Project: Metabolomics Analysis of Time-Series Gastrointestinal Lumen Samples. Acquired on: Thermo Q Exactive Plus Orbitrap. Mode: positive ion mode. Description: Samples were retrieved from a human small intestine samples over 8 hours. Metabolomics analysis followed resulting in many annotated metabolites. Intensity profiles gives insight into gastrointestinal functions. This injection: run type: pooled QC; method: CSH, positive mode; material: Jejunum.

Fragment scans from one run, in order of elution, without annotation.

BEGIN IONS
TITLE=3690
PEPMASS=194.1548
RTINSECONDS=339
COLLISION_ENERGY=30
194.155 999
135.045 40
98.060 8
END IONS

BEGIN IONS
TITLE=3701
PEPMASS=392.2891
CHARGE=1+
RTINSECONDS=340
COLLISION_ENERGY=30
149.024 999
150.027 501
167.034 129
71.086 120
168.038 80
72.089 38
304.183 24
END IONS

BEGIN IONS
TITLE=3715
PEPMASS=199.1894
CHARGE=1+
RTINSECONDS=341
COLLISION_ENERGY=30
199.189 999
74.097 9
100.076 6
END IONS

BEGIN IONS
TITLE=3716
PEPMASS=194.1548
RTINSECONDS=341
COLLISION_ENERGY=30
194.155 999
135.045 38
98.060 11
END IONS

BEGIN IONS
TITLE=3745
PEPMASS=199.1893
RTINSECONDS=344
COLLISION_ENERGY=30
199.189 999
74.097 9
100.076 6
END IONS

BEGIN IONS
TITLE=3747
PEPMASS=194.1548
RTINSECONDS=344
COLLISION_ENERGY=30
194.155 999
135.044 39
98.060 10
END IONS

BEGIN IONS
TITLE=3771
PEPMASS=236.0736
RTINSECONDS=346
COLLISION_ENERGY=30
219.048 999
104.071 405
141.001 349
236.071 72
171.120 64
129.880 56
227.742 51
219.200 48
END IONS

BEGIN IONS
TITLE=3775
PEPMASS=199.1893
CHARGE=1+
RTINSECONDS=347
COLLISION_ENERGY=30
199.189 999
74.097 10
83.086 6
100.076 6
END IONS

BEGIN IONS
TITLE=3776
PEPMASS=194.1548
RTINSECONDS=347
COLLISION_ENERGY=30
194.155 999
135.045 38
98.060 8
END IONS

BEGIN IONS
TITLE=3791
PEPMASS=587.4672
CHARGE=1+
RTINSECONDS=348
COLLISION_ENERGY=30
370.335 999
136.724 915
359.382 871
160.318 841
311.591 810
END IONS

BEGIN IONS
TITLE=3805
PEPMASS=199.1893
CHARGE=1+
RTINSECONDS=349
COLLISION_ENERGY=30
199.189 999
74.097 7
84.089 7
83.086 6
END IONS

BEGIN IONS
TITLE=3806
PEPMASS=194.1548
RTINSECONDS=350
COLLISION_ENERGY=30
194.155 999
135.044 34
98.060 11
END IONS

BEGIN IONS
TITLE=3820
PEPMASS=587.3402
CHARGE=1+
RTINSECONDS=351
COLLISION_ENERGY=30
587.341 999
304.186 13
146.829 7
192.210 6
274.203 5
END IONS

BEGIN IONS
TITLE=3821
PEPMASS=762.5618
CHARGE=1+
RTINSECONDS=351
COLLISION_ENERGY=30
88.112 999
184.074 75
507.267 22
END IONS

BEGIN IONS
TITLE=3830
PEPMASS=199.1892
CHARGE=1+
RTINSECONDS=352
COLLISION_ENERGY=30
199.189 999
74.097 9
83.086 7
END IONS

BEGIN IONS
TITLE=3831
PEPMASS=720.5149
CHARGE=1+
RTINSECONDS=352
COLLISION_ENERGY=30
507.268 999
675.456 840
619.394 626
563.331 568
451.204 282
720.509 73
395.139 25
675.327 24
75.048 23
END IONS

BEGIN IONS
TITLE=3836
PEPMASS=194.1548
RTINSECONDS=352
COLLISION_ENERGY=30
194.155 999
135.044 39
98.060 8
END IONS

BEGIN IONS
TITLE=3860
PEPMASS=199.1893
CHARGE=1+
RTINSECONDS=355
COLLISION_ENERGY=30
199.189 999
74.097 10
111.117 6
83.086 5
END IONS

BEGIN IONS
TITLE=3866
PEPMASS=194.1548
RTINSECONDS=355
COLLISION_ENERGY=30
194.155 999
135.044 40
98.060 8
END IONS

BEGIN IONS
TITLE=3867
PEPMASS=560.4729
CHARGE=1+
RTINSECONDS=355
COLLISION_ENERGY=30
143.017 999
92.897 796
128.999 747
470.663 725
END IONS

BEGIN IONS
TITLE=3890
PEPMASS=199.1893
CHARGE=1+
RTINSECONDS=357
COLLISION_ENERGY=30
199.189 999
74.097 10
83.086 7
END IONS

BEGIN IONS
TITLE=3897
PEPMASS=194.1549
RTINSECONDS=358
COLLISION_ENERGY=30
194.155 999
135.045 44
98.060 8
END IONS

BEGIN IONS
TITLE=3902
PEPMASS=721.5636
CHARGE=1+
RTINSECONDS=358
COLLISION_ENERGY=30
721.563 999
353.218 271
293.185 212
250.179 168
184.075 129
661.530 48
251.228 13
154.063 13
618.529 12
185.078 12
687.056 11
626.372 10
END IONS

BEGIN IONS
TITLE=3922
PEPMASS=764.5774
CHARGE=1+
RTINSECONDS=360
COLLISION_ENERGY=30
102.128 999
END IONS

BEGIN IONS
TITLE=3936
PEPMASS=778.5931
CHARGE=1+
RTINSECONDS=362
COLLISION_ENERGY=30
116.144 999
74.097 89
END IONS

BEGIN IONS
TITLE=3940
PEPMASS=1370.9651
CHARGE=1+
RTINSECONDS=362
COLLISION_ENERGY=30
495.268 999
663.456 859
664.460 790
551.331 585
496.271 526
607.393 510
439.205 396
608.396 387
552.334 355
440.208 176
709.517 156
708.515 141
383.143 109
384.148 30
304.177 28
END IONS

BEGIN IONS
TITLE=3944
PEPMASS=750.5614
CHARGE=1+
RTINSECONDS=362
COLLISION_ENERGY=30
88.112 999
END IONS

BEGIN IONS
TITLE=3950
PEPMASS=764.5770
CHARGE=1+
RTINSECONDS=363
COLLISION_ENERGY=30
102.128 999
END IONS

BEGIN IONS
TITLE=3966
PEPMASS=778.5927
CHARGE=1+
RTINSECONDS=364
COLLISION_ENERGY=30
116.144 999
74.097 86
END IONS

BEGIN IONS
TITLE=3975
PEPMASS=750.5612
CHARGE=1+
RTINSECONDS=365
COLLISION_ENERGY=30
88.112 999
END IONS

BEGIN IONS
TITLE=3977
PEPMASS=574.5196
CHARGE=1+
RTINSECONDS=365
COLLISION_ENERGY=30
574.519 999
143.623 11
END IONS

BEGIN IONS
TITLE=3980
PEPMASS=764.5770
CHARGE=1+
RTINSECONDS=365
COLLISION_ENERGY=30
102.128 999
END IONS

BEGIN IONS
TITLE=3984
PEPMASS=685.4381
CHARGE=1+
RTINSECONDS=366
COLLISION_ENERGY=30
685.438 999
670.418 6
END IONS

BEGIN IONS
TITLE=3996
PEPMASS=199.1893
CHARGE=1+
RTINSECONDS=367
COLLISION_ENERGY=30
199.189 999
74.097 9
83.085 6
END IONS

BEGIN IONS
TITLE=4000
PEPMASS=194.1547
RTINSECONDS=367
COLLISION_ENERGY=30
194.155 999
135.045 35
98.060 10
END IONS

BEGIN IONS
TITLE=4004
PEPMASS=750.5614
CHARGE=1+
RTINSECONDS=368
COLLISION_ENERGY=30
88.112 999
END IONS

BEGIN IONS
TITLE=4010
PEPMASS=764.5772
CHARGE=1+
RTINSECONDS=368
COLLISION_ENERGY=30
102.128 999
495.266 21
END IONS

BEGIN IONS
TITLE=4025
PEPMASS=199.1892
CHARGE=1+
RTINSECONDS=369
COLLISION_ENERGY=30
199.189 999
74.096 6
83.086 5
END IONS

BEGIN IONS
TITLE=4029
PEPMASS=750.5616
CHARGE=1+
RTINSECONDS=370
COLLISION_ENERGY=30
88.112 999
END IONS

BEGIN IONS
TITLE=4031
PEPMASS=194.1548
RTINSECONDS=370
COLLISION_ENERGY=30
194.155 999
135.045 37
98.060 8
END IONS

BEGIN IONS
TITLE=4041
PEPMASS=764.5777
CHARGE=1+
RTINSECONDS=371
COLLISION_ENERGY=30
102.128 999
184.074 28
END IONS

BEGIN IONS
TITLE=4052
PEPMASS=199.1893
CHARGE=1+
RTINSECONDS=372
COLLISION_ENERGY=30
199.189 999
74.097 10
98.105 6
100.076 5
END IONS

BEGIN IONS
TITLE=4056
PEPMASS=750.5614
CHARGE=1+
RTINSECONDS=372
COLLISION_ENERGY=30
88.112 999
END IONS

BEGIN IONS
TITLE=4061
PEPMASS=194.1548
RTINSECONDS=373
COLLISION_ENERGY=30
194.155 999
135.045 34
84.045 8
98.060 8
END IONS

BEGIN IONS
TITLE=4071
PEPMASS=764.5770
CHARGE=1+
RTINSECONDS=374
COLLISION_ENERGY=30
102.128 999
184.074 71
END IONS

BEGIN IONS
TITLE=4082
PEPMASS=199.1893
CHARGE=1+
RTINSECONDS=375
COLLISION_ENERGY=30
199.189 999
74.097 11
END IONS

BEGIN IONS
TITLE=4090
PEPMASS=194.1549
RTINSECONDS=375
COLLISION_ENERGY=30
194.155 999
135.045 37
98.060 10
END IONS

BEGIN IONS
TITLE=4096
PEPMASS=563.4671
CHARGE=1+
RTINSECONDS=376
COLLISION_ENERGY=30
563.467 999
203.361 12
132.369 12
198.005 11
92.149 10
76.046 10
END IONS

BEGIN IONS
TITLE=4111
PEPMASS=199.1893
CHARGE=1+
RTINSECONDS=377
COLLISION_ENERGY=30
199.189 999
74.097 8
100.076 6
END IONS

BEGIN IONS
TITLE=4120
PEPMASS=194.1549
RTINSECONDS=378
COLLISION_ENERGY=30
194.155 999
135.045 36
98.060 10
END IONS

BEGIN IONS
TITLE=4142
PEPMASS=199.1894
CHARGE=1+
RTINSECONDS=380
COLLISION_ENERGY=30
199.189 999
74.097 8
END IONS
